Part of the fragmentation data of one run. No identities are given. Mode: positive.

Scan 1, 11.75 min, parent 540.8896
peakList = [(539.304, 0.115), (539.270, 0.138), (362.928, 0.107), (336.924, 0.117), (270.992, 0.161), (268.978, 0.110), (266.971, 0.115), (244.924, 0.102), (243.937, 0.128), (238.980, 0.130), (226.955, 0.510), (201.958, 0.120), (200.951, 1.000), (197.976, 0.145), (159.973, 0.112), (158.970, 0.217), (135.001, 0.130), (129.986, 0.163)]

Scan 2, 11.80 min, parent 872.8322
peakList = [(870.613, 0.173), (847.355, 0.154), (703.873, 0.157), (702.879, 0.324), (634.169, 0.212), (608.920, 0.151), (567.890, 0.168), (566.896, 0.162), (498.903, 0.220), (469.948, 0.148), (446.894, 0.165), (430.953, 0.168), (430.921, 0.530), (362.924, 0.503), (294.944, 0.181), (227.965, 0.179), (226.956, 1.000), (158.967, 0.305)]

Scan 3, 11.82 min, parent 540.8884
peakList = [(524.255, 0.133), (338.065, 0.133), (294.947, 0.146), (273.928, 0.133), (243.940, 0.141), (227.958, 0.146), (226.957, 0.138), (207.139, 0.141), (203.015, 0.122), (201.957, 0.182), (200.957, 1.000), (198.988, 0.204), (197.980, 0.144), (183.078, 0.127), (179.067, 0.119), (158.964, 0.224), (135.005, 0.298), (129.987, 0.332)]

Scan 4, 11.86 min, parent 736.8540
peakList = [(702.861, 0.274), (636.905, 0.108), (634.870, 0.100), (566.894, 0.317), (498.899, 0.138), (476.926, 0.104), (430.922, 0.423), (399.200, 0.117), (363.949, 0.106), (362.926, 0.385), (295.259, 0.111), (294.942, 0.181), (249.144, 0.111), (242.922, 0.113), (228.959, 0.126), (226.952, 1.000), (158.965, 0.447), (157.925, 0.115)]

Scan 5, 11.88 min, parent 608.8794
peakList = [(406.195, 0.104), (336.924, 0.284), (294.938, 0.114), (284.294, 0.114), (271.975, 0.110), (268.960, 0.181), (265.962, 0.270), (242.940, 0.151), (238.951, 0.110), (226.950, 0.496), (202.949, 0.106), (201.959, 0.104), (200.953, 1.000), (197.973, 0.108), (175.954, 0.162), (158.963, 0.355), (129.986, 0.110), (106.946, 0.208)]

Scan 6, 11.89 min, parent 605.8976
peakList = [(499.151, 0.177), (447.904, 0.174), (443.914, 0.156), (435.094, 0.171), (381.221, 0.159), (362.921, 0.263), (336.924, 0.339), (315.149, 0.177), (265.964, 1.000), (226.953, 0.499), (226.828, 0.150), (200.953, 0.768), (193.084, 0.156), (188.004, 0.150), (177.091, 0.174), (174.939, 0.205), (158.962, 0.300), (90.981, 0.187)]

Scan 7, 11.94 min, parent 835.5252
peakList = [(770.920, 0.085), (702.924, 0.122), (687.521, 0.090), (634.945, 0.120), (634.937, 0.067), (567.953, 0.073), (566.942, 0.162), (498.951, 0.369), (488.912, 0.084), (431.956, 0.099), (431.021, 0.070), (430.958, 1.000), (362.963, 0.790), (346.171, 0.070), (294.968, 0.358), (226.974, 0.903), (173.097, 0.736), (158.979, 0.261)]

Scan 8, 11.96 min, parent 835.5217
peakList = [(770.955, 0.066), (702.977, 0.115), (634.962, 0.170), (576.853, 0.055), (566.972, 0.131), (499.977, 0.053), (498.981, 0.227), (489.047, 0.054), (430.981, 1.000), (379.975, 0.059), (363.979, 0.049), (362.980, 0.537), (337.987, 0.054), (294.987, 0.069), (226.987, 0.713), (174.108, 0.081), (173.104, 0.492), (158.989, 0.141)]

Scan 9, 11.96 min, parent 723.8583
peakList = [(705.588, 0.050), (687.548, 0.037), (686.543, 0.323), (685.539, 1.000), (685.297, 0.036), (663.571, 0.033), (634.981, 0.049), (498.984, 0.046), (472.975, 0.033), (470.005, 0.040), (430.979, 0.076), (394.347, 0.037), (362.979, 0.034), (294.984, 0.042), (266.001, 0.043), (227.996, 0.033), (226.986, 0.180), (203.029, 0.035)]

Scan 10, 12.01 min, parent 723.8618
peakList = [(721.944, 0.154), (686.444, 0.135), (685.438, 1.000), (540.914, 0.113), (472.919, 0.126), (469.958, 0.113), (430.913, 0.190), (430.904, 0.124), (401.941, 0.147), (364.952, 0.122), (362.927, 0.295), (336.925, 0.124), (294.930, 0.111), (265.967, 0.297), (255.972, 0.105), (226.956, 0.436), (158.966, 0.235), (135.003, 0.130)]

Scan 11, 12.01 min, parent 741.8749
peakList = [(739.704, 0.147), (597.776, 0.152), (568.880, 0.145), (566.893, 0.226), (434.897, 0.201), (430.928, 0.216), (402.947, 0.150), (401.942, 0.246), (362.930, 0.201), (336.926, 0.703), (294.942, 0.160), (265.960, 0.550), (226.954, 1.000), (200.953, 0.192), (160.963, 0.160), (158.964, 0.236), (129.989, 0.162), (106.948, 0.160)]

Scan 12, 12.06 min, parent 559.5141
peakList = [(559.521, 1.000), (529.307, 0.107), (515.320, 0.086), (493.307, 0.079), (471.215, 0.061), (469.355, 0.069), (419.232, 0.082), (365.192, 0.072), (353.179, 0.068), (279.977, 0.075), (268.130, 0.075), (226.982, 0.064), (226.949, 0.232), (218.920, 0.198), (158.969, 0.136), (135.000, 0.083), (132.983, 0.065), (90.972, 0.065)]

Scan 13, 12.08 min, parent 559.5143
peakList = [(559.520, 1.000), (557.428, 0.052), (434.881, 0.052), (362.944, 0.054), (355.915, 0.065), (303.995, 0.062), (285.102, 0.050), (266.282, 0.059), (251.130, 0.061), (227.955, 0.095), (226.956, 0.271), (217.084, 0.047), (216.926, 0.137), (198.956, 0.060), (195.065, 0.051), (162.952, 0.072), (158.966, 0.062), (129.991, 0.064)]

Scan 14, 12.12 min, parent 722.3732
peakList = [(685.453, 0.173), (685.420, 0.301), (685.328, 0.165), (608.314, 0.171), (566.897, 0.157), (537.901, 0.141), (499.916, 0.160), (469.925, 0.173), (447.912, 0.247), (430.918, 0.195), (401.932, 0.146), (380.946, 0.187), (379.910, 0.219), (362.929, 0.377), (294.939, 0.228), (226.952, 1.000), (173.074, 0.168), (158.962, 0.266)]

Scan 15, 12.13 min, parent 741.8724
peakList = [(739.495, 0.153), (638.852, 0.150), (583.894, 0.150), (540.882, 0.189), (469.925, 0.186), (437.188, 0.147), (379.928, 0.147), (362.930, 0.221), (337.936, 0.165), (336.929, 0.274), (333.950, 0.168), (294.945, 0.203), (265.966, 0.348), (264.810, 0.162), (227.957, 0.162), (226.951, 1.000), (200.954, 0.425), (158.963, 0.242)]

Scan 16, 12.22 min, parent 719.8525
peakList = [(716.680, 0.126), (521.150, 0.145), (472.896, 0.133), (469.945, 0.201), (448.897, 0.169), (447.911, 0.169), (430.902, 0.293), (397.217, 0.136), (379.916, 0.196), (362.927, 0.240), (351.175, 0.143), (336.934, 0.279), (311.938, 0.218), (310.920, 0.138), (243.949, 0.312), (242.929, 0.356), (227.949, 0.133), (226.953, 1.000)]

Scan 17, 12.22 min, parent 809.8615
peakList = [(540.911, 0.167), (498.912, 0.223), (488.863, 0.164), (431.933, 0.184), (430.912, 0.523), (404.969, 0.167), (404.918, 0.234), (401.937, 0.323), (387.930, 0.173), (362.932, 0.552), (336.930, 0.212), (281.002, 0.181), (265.961, 0.167), (242.928, 0.178), (226.955, 1.000), (200.953, 0.217), (160.975, 0.176), (150.128, 0.223)]

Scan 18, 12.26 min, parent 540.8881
peakList = [(494.548, 0.100), (486.196, 0.092), (419.222, 0.109), (367.235, 0.102), (342.948, 0.107), (313.142, 0.113), (294.936, 0.111), (268.951, 0.104), (266.960, 0.098), (226.953, 0.173), (200.955, 1.000), (200.901, 0.079), (158.963, 0.222), (147.063, 0.136), (135.000, 0.273), (129.988, 0.301), (120.989, 0.111), (90.976, 0.124)]

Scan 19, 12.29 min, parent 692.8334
peakList = [(656.439, 0.157), (491.393, 0.154), (452.239, 0.175), (430.913, 0.154), (420.909, 0.163), (410.092, 0.154), (371.143, 0.163), (362.933, 0.314), (352.908, 0.166), (339.382, 0.175), (336.934, 0.184), (333.945, 0.199), (289.144, 0.160), (284.932, 0.193), (226.953, 1.000), (218.921, 0.245), (216.927, 0.338), (200.952, 0.293)]

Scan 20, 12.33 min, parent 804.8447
peakList = [(801.530, 0.119), (774.419, 0.139), (770.870, 0.181), (702.868, 0.238), (636.869, 0.158), (634.873, 0.267), (566.958, 0.149), (566.887, 0.319), (537.921, 0.188), (533.876, 0.124), (498.903, 0.366), (431.918, 0.193), (430.919, 0.631), (362.930, 0.332), (265.966, 0.129), (227.959, 0.149), (226.954, 1.000), (158.965, 0.267)]

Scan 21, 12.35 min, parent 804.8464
peakList = [(774.850, 0.128), (772.867, 0.121), (702.878, 0.228), (670.195, 0.123), (634.893, 0.169), (566.896, 0.267), (498.909, 0.390), (493.145, 0.123), (491.286, 0.137), (431.918, 0.148), (430.914, 0.560), (362.928, 0.653), (294.938, 0.180), (242.920, 0.137), (227.952, 0.153), (226.982, 0.146), (226.953, 1.000), (159.965, 0.142)]

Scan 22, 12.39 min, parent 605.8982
peakList = [(434.898, 0.130), (404.917, 0.137), (399.111, 0.159), (362.930, 0.172), (337.113, 0.130), (336.940, 0.154), (282.307, 0.154), (265.965, 0.792), (226.951, 1.000), (221.971, 0.137), (218.924, 0.137), (201.957, 0.179), (200.955, 0.456), (198.971, 0.130), (197.979, 0.186), (174.943, 0.184), (158.964, 0.223), (129.990, 0.333)]

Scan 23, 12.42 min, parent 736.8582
peakList = [(733.310, 0.107), (709.815, 0.101), (702.850, 0.468), (634.857, 0.142), (566.880, 0.324), (540.860, 0.120), (498.965, 0.137), (498.897, 0.178), (460.906, 0.103), (430.966, 0.101), (430.906, 0.616), (393.893, 0.122), (362.920, 0.644), (336.917, 0.120), (294.932, 0.195), (242.917, 0.107), (226.949, 1.000), (158.962, 0.099)]

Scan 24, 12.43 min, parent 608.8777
peakList = [(607.363, 0.238), (498.881, 0.169), (447.900, 0.223), (442.910, 0.194), (430.904, 0.473), (404.904, 0.624), (379.895, 0.163), (362.914, 0.429), (336.917, 0.649), (270.978, 0.288), (268.938, 0.182), (265.958, 0.295), (226.947, 1.000), (200.951, 0.859), (159.967, 0.185), (158.962, 0.248), (149.013, 0.191), (129.987, 0.166)]

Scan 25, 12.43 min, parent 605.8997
peakList = [(603.404, 0.196), (438.181, 0.130), (434.290, 0.119), (310.923, 0.141), (266.970, 0.139), (265.962, 0.264), (242.937, 0.147), (235.126, 0.126), (226.947, 0.597), (221.965, 0.109), (219.116, 0.124), (216.915, 0.113), (200.947, 1.000), (197.972, 0.162), (158.960, 0.205), (152.134, 0.109), (134.015, 0.113), (106.952, 0.109)]

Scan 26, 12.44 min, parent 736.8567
peakList = [(703.850, 0.172), (702.857, 0.361), (634.872, 0.361), (626.819, 0.118), (570.866, 0.120), (566.887, 0.245), (532.880, 0.122), (499.899, 0.181), (498.892, 0.529), (446.879, 0.118), (430.908, 0.421), (362.921, 0.384), (336.927, 0.154), (284.990, 0.116), (265.956, 0.187), (234.887, 0.129), (226.950, 1.000), (158.960, 0.427)]

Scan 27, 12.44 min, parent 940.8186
peakList = [(906.882, 0.109), (906.841, 0.124), (770.840, 0.177), (770.065, 0.109), (702.863, 0.118), (634.882, 0.179), (583.907, 0.109), (566.878, 0.193), (540.881, 0.107), (498.888, 0.269), (488.870, 0.107), (432.909, 0.145), (430.910, 0.479), (362.924, 0.290), (294.925, 0.130), (226.947, 1.000), (158.961, 0.200), (115.988, 0.126)]

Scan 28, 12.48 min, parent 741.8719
peakList = [(469.918, 0.308), (447.899, 0.321), (430.913, 0.280), (401.971, 0.198), (401.941, 0.280), (363.923, 0.330), (362.927, 0.261), (337.933, 0.245), (336.928, 0.783), (294.946, 0.217), (265.963, 0.664), (265.078, 0.217), (230.926, 0.192), (228.947, 0.195), (226.951, 1.000), (200.953, 0.406), (158.962, 0.384), (129.990, 0.208)]

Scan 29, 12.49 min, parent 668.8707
peakList = [(665.366, 0.115), (635.873, 0.132), (634.874, 0.127), (566.881, 0.252), (498.899, 0.443), (478.012, 0.127), (432.943, 0.178), (431.923, 0.193), (430.915, 0.871), (363.932, 0.135), (362.925, 0.944), (295.954, 0.120), (294.940, 0.350), (265.962, 0.147), (255.933, 0.127), (227.964, 0.144), (226.951, 1.000), (158.962, 0.501)]

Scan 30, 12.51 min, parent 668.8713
peakList = [(634.867, 0.220), (577.967, 0.102), (567.902, 0.133), (566.880, 0.196), (500.897, 0.120), (498.966, 0.100), (498.906, 0.397), (465.871, 0.102), (430.917, 0.490), (394.932, 0.098), (382.268, 0.124), (364.923, 0.107), (362.927, 0.390), (326.897, 0.124), (294.940, 0.396), (259.935, 0.122), (226.952, 1.000), (158.964, 0.349)]

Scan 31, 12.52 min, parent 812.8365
peakList = [(741.576, 0.187), (734.839, 0.211), (634.836, 0.183), (608.878, 0.284), (606.901, 0.273), (540.900, 0.284), (537.907, 0.512), (472.895, 0.253), (469.921, 0.221), (446.906, 0.173), (430.915, 0.218), (401.940, 0.522), (362.919, 0.208), (292.195, 0.232), (270.978, 0.190), (265.963, 0.201), (226.951, 1.000), (150.126, 0.464)]

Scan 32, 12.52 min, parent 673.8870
peakList = [(671.293, 0.209), (670.654, 0.238), (613.560, 0.217), (447.905, 0.156), (430.927, 0.165), (336.926, 0.339), (311.932, 0.168), (302.971, 0.151), (294.931, 0.180), (268.940, 0.183), (265.960, 0.893), (243.937, 0.162), (242.928, 0.151), (226.950, 1.000), (197.974, 0.174), (158.965, 0.171), (137.053, 0.223), (129.988, 0.186)]

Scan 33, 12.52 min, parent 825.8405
peakList = [(756.895, 0.156), (744.851, 0.166), (692.836, 0.237), (624.864, 0.264), (567.877, 0.159), (540.895, 0.203), (537.901, 0.210), (498.906, 0.342), (420.880, 0.275), (395.185, 0.210), (394.299, 0.153), (352.901, 0.169), (336.953, 0.176), (294.941, 0.220), (265.965, 0.190), (242.925, 0.193), (226.951, 1.000), (200.951, 0.200)]

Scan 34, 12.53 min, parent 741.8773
peakList = [(498.909, 0.269), (473.064, 0.166), (447.898, 0.287), (446.892, 0.169), (430.917, 0.510), (404.922, 0.450), (401.938, 0.249), (381.291, 0.304), (362.927, 0.499), (336.931, 0.479), (333.958, 0.215), (294.939, 0.172), (265.964, 1.000), (243.947, 0.198), (226.951, 0.788), (200.953, 0.424), (174.934, 0.183), (158.962, 0.218)]

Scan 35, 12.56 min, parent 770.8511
peakList = [(634.882, 0.032), (566.891, 0.071), (498.906, 0.093), (432.921, 0.040), (431.924, 0.051), (430.915, 0.301), (363.926, 0.039), (362.927, 0.448), (294.941, 0.100), (227.955, 0.040), (226.952, 1.000), (221.119, 0.036), (158.962, 0.133)]

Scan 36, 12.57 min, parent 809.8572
peakList = [(634.888, 0.197), (524.896, 0.207), (469.924, 0.445), (468.237, 0.204), (430.913, 0.498), (404.916, 0.181), (401.942, 0.488), (399.052, 0.181), (362.925, 0.214), (336.924, 0.482), (295.946, 0.237), (277.153, 0.187), (265.962, 0.519), (226.952, 1.000), (215.097, 0.211), (200.955, 0.221), (158.965, 0.191), (150.127, 0.485)]

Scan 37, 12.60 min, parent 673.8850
peakList = [(573.850, 0.142), (570.855, 0.214), (446.872, 0.136), (404.921, 0.183), (396.821, 0.139), (378.914, 0.156), (363.929, 0.159), (362.921, 0.145), (336.928, 0.264), (294.947, 0.151), (266.997, 0.168), (265.963, 1.000), (242.925, 0.284), (226.952, 0.519), (202.165, 0.165), (200.952, 0.768), (158.960, 0.159), (129.989, 0.162)]

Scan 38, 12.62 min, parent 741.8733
peakList = [(651.329, 0.194), (608.886, 0.243), (515.894, 0.176), (430.916, 0.264), (404.913, 0.540), (401.937, 0.267), (362.933, 0.334), (355.929, 0.179), (336.924, 0.340), (333.958, 0.173), (294.937, 0.296), (265.962, 0.668), (226.952, 1.000), (200.953, 0.824), (174.942, 0.182), (158.966, 0.243), (150.133, 0.220), (134.999, 0.179)]

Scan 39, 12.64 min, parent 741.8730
peakList = [(521.901, 0.215), (514.873, 0.189), (473.039, 0.202), (469.962, 0.173), (466.242, 0.173), (430.915, 0.433), (404.911, 0.290), (401.939, 0.397), (364.948, 0.215), (362.923, 0.583), (336.933, 0.349), (294.943, 0.283), (284.121, 0.192), (266.964, 0.293), (266.009, 0.244), (265.962, 0.817), (226.953, 1.000), (200.953, 0.655)]

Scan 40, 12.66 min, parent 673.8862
peakList = [(566.916, 0.176), (447.896, 0.168), (447.117, 0.188), (439.261, 0.159), (434.892, 0.179), (419.036, 0.173), (404.923, 0.263), (401.943, 0.254), (393.309, 0.176), (381.340, 0.165), (362.930, 0.471), (336.927, 0.269), (294.936, 0.162), (265.965, 0.512), (242.929, 0.165), (226.953, 1.000), (200.953, 0.616), (158.964, 0.318)]

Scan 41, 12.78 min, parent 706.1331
peakList = [(566.989, 0.039), (498.981, 0.045), (431.982, 0.077), (430.983, 0.119), (364.990, 0.046), (363.987, 0.056), (362.985, 0.146), (294.987, 0.074), (228.993, 0.035), (227.991, 0.090), (226.989, 1.000), (158.989, 0.159), (90.991, 0.044)]

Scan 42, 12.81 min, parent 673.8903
peakList = [(604.048, 0.168), (434.966, 0.180), (433.348, 0.180), (430.980, 0.290), (404.979, 0.156), (401.996, 0.214), (362.999, 0.214), (362.987, 0.165), (336.987, 0.200), (310.950, 0.188), (270.007, 0.174), (269.007, 0.156), (266.005, 0.635), (229.005, 0.162), (226.990, 1.000), (200.984, 0.803), (158.987, 0.252), (130.009, 0.261)]

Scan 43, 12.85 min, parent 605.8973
peakList = [(559.386, 0.209), (529.510, 0.192), (444.139, 0.140), (379.099, 0.143), (336.942, 0.151), (265.972, 1.000), (244.935, 0.162), (230.944, 0.258), (228.964, 0.346), (227.959, 0.137), (226.964, 0.725), (211.110, 0.162), (200.962, 0.583), (200.140, 0.154), (197.983, 0.151), (159.973, 0.143), (158.969, 0.478), (135.008, 0.140)]

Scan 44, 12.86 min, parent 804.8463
peakList = [(802.189, 0.147), (770.950, 0.419), (702.966, 0.231), (668.945, 0.140), (634.959, 0.348), (566.978, 0.386), (538.010, 0.180), (498.967, 0.317), (475.038, 0.167), (437.252, 0.170), (430.977, 1.000), (362.981, 0.741), (294.978, 0.388), (227.984, 0.246), (226.985, 0.970), (226.738, 0.137), (197.104, 0.152), (158.986, 0.424)]

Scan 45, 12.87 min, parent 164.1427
peakList = [(150.150, 0.095), (149.143, 0.176), (148.131, 0.136), (147.131, 0.081), (136.131, 0.215), (135.123, 1.000), (134.117, 0.406), (132.101, 0.113), (131.090, 0.081), (122.104, 0.120), (121.105, 0.199), (120.100, 0.250), (106.078, 0.074)]

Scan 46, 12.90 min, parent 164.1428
peakList = [(150.146, 0.290), (149.140, 0.302), (148.134, 0.211), (147.841, 0.054), (147.130, 0.056), (137.121, 0.081), (136.131, 0.124), (135.150, 0.132), (135.124, 1.000), (135.092, 0.033), (134.115, 0.737), (132.101, 0.120), (124.091, 0.091), (121.106, 0.199), (120.095, 0.253), (119.086, 0.124), (108.088, 0.099), (107.090, 0.246)]

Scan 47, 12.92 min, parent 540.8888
peakList = [(538.620, 0.135), (340.922, 0.132), (301.152, 0.121), (265.982, 0.270), (263.146, 0.157), (242.939, 0.124), (228.963, 0.135), (226.961, 0.521), (213.106, 0.118), (200.961, 1.000), (197.984, 0.124), (179.982, 0.121), (175.960, 0.127), (158.968, 0.273), (135.007, 0.141), (132.973, 0.138), (130.995, 0.193), (129.995, 0.201)]

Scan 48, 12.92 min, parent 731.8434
peakList = [(702.902, 0.137), (692.859, 0.167), (651.885, 0.164), (469.962, 0.301), (459.967, 0.260), (430.947, 0.230), (430.309, 0.162), (420.913, 0.164), (393.966, 0.137), (374.928, 0.131), (362.949, 0.211), (352.929, 0.184), (298.925, 0.142), (265.973, 0.167), (249.170, 0.137), (226.961, 1.000), (158.973, 0.145), (148.967, 0.200)]

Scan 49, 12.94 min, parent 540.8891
peakList = [(538.615, 0.192), (503.485, 0.182), (499.296, 0.140), (482.160, 0.137), (430.922, 0.155), (362.914, 0.134), (357.888, 0.155), (270.979, 0.137), (249.964, 0.164), (238.018, 0.140), (226.952, 0.480), (221.979, 0.149), (200.952, 1.000), (197.977, 0.234), (158.964, 0.562), (135.001, 0.240), (129.986, 0.155), (108.944, 0.182)]

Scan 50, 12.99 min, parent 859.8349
peakList = [(857.914, 0.186), (857.842, 0.166), (856.931, 0.201), (855.926, 0.169), (788.637, 0.142), (771.000, 0.142), (704.020, 0.160), (635.006, 0.195), (567.104, 0.204), (541.091, 0.151), (473.013, 0.148), (447.986, 0.166), (431.003, 0.198), (362.997, 0.346), (292.207, 0.166), (291.897, 0.175), (226.997, 1.000), (135.031, 0.163)]

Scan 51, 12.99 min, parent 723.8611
peakList = [(677.006, 0.191), (609.001, 0.209), (541.003, 0.166), (499.008, 0.141), (465.292, 0.134), (451.270, 0.134), (449.990, 0.144), (432.034, 0.209), (431.003, 0.323), (363.004, 0.678), (321.328, 0.134), (295.000, 0.212), (271.035, 0.156), (269.016, 0.139), (266.027, 0.207), (227.998, 0.202), (227.000, 1.000), (158.996, 0.244)]

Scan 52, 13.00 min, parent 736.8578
peakList = [(703.096, 0.145), (691.701, 0.093), (635.090, 0.342), (603.023, 0.094), (568.096, 0.115), (567.078, 0.169), (500.071, 0.119), (499.069, 0.335), (432.063, 0.179), (431.060, 0.548), (405.390, 0.106), (364.100, 0.098), (363.046, 0.470), (295.035, 0.101), (243.018, 0.127), (229.041, 0.112), (227.029, 1.000), (159.015, 0.177)]

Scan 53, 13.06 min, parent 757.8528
peakList = [(745.212, 0.119), (677.184, 0.117), (625.156, 0.115), (557.134, 0.167), (554.159, 0.129), (541.150, 0.110), (499.141, 0.134), (491.120, 0.098), (489.114, 0.115), (488.868, 0.106), (487.152, 0.096), (431.127, 0.096), (363.101, 0.412), (312.071, 0.089), (266.090, 0.202), (250.275, 0.098), (228.055, 0.094), (227.061, 1.000)]

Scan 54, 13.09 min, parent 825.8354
peakList = [(745.145, 0.294), (693.112, 0.141), (692.267, 0.153), (635.110, 0.190), (625.078, 0.222), (613.330, 0.136), (609.137, 0.170), (557.063, 0.138), (499.084, 0.205), (489.056, 0.138), (475.113, 0.143), (473.087, 0.170), (431.076, 0.286), (402.087, 0.141), (363.059, 0.195), (266.064, 0.156), (227.037, 1.000), (159.026, 0.346)]

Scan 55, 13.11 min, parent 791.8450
peakList = [(745.055, 0.161), (742.078, 0.094), (703.059, 0.227), (693.021, 0.099), (635.057, 0.128), (610.035, 0.097), (609.031, 0.302), (541.015, 0.116), (499.038, 0.224), (473.037, 0.217), (432.040, 0.099), (431.027, 0.262), (405.023, 0.160), (363.020, 0.363), (296.021, 0.106), (295.013, 0.149), (227.012, 1.000), (159.007, 0.188)]

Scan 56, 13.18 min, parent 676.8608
peakList = [(650.860, 0.132), (540.891, 0.143), (498.903, 0.380), (472.909, 0.418), (447.926, 0.175), (446.891, 0.147), (442.869, 0.156), (431.926, 0.185), (430.912, 0.320), (404.915, 1.000), (378.913, 0.137), (362.928, 0.343), (336.932, 0.772), (270.983, 0.130), (242.928, 0.166), (226.952, 0.426), (200.953, 0.352), (158.965, 0.237)]

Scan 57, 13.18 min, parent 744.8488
peakList = [(702.862, 0.259), (634.877, 0.270), (608.882, 0.181), (540.889, 0.406), (498.890, 0.186), (472.902, 1.000), (446.907, 0.218), (444.866, 0.150), (431.927, 0.220), (430.920, 0.476), (404.917, 0.562), (363.927, 0.243), (362.929, 0.451), (336.929, 0.508), (242.927, 0.272), (226.955, 0.844), (200.953, 0.236), (158.966, 0.381)]

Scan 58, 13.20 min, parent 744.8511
peakList = [(634.887, 0.274), (608.874, 0.231), (566.898, 0.167), (540.888, 0.384), (498.905, 0.249), (472.903, 0.591), (430.919, 0.349), (404.914, 0.260), (378.901, 0.187), (363.928, 0.146), (362.922, 0.477), (336.929, 0.651), (310.927, 0.144), (309.193, 0.144), (242.923, 0.397), (226.949, 1.000), (200.949, 0.158), (158.961, 0.292)]

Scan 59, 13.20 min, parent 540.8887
peakList = [(475.335, 0.065), (378.937, 0.071), (378.897, 0.065), (336.930, 0.085), (319.233, 0.076), (283.118, 0.068), (282.171, 0.068), (268.941, 0.081), (265.956, 0.065), (238.904, 0.067), (226.953, 0.478), (200.953, 1.000), (174.958, 0.072), (159.000, 0.078), (158.963, 0.214), (135.001, 0.082), (132.987, 0.063), (106.950, 0.065)]

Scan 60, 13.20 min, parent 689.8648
peakList = [(676.869, 0.230), (634.881, 0.166), (608.888, 0.315), (540.894, 0.297), (498.894, 0.160), (472.899, 0.262), (420.877, 0.289), (362.925, 0.382), (352.897, 0.152), (336.928, 0.404), (294.940, 0.315), (270.860, 0.150), (258.906, 0.195), (246.911, 0.208), (228.961, 0.177), (226.952, 1.000), (200.953, 0.177), (158.963, 0.257)]

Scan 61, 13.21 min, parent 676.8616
peakList = [(509.915, 0.086), (498.928, 0.142), (431.963, 0.082), (430.964, 0.230), (404.962, 0.087), (362.965, 0.287), (337.958, 0.092), (336.964, 0.612), (310.984, 0.080), (306.917, 0.087), (294.969, 0.120), (288.952, 0.080), (272.980, 0.143), (242.952, 0.233), (227.971, 0.082), (226.976, 0.608), (200.973, 1.000), (158.980, 0.270)]

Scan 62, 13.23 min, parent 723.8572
peakList = [(670.915, 0.196), (606.922, 0.202), (566.940, 0.268), (554.925, 0.276), (472.957, 0.236), (448.944, 0.151), (430.959, 0.454), (415.237, 0.154), (404.954, 0.276), (398.942, 0.178), (380.923, 0.175), (362.961, 0.180), (304.925, 0.159), (288.950, 0.252), (242.956, 0.156), (226.976, 1.000), (158.980, 0.276), (133.102, 0.170)]

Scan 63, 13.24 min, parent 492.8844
peakList = [(462.898, 0.053), (415.904, 0.054), (382.929, 0.068), (381.337, 0.053), (354.912, 0.053), (301.948, 0.061), (292.951, 0.063), (292.921, 0.062), (289.960, 0.097), (288.955, 0.561), (269.166, 0.088), (249.186, 0.054), (242.954, 0.059), (226.974, 0.083), (222.951, 0.059), (221.963, 0.071), (220.959, 1.000), (158.983, 0.170)]

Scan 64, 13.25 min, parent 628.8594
peakList = [(478.198, 0.045), (460.922, 0.045), (444.945, 0.047), (424.941, 0.106), (414.919, 0.059), (356.950, 0.133), (351.923, 0.056), (350.934, 0.088), (304.951, 0.051), (290.949, 0.089), (289.947, 0.110), (288.954, 1.000), (262.959, 0.077), (226.974, 0.172), (220.960, 0.124), (218.946, 0.046), (200.975, 0.051), (158.981, 0.051)]

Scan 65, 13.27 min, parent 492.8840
peakList = [(491.293, 0.082), (491.260, 0.099), (367.846, 0.102), (361.098, 0.086), (354.877, 0.102), (316.911, 0.110), (289.923, 0.101), (288.920, 0.456), (263.857, 0.084), (242.850, 0.117), (238.946, 0.108), (236.901, 0.084), (230.932, 0.106), (221.927, 0.084), (220.932, 1.000), (214.927, 0.099), (200.953, 0.095), (158.965, 0.199)]

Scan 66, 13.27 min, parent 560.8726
peakList = [(500.153, 0.073), (494.941, 0.076), (462.854, 0.073), (424.897, 0.082), (418.899, 0.096), (392.887, 0.073), (354.888, 0.131), (350.888, 0.075), (304.901, 0.075), (291.970, 0.072), (289.940, 0.088), (288.921, 1.000), (226.948, 0.073), (222.937, 0.072), (221.943, 0.088), (220.933, 0.805), (158.959, 0.160), (90.976, 0.075)]

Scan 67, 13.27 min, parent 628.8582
peakList = [(516.833, 0.114), (508.870, 0.106), (472.916, 0.094), (424.897, 0.114), (398.897, 0.120), (362.874, 0.158), (356.907, 0.166), (356.856, 0.110), (314.952, 0.120), (290.939, 0.122), (288.924, 1.000), (274.947, 0.108), (238.949, 0.096), (227.966, 0.102), (226.952, 0.258), (220.939, 0.412), (158.959, 0.272), (106.952, 0.138)]

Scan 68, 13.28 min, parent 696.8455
peakList = [(674.793, 0.084), (632.805, 0.087), (628.782, 0.098), (560.818, 0.094), (508.847, 0.092), (492.845, 0.110), (480.848, 0.164), (424.902, 0.166), (418.886, 0.106), (356.911, 0.240), (350.879, 0.092), (294.946, 0.089), (288.922, 1.000), (282.901, 0.106), (226.945, 0.298), (220.933, 0.123), (158.960, 0.092), (86.066, 0.094)]

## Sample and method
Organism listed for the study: Scleractinia
Instrument: maXis
Preparation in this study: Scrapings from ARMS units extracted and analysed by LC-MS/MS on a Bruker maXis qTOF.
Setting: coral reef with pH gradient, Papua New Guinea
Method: maXis qTOF LC-MS
Material: ARMS unit scrapings
Project: Papua New Guinea pH gradient ARMS
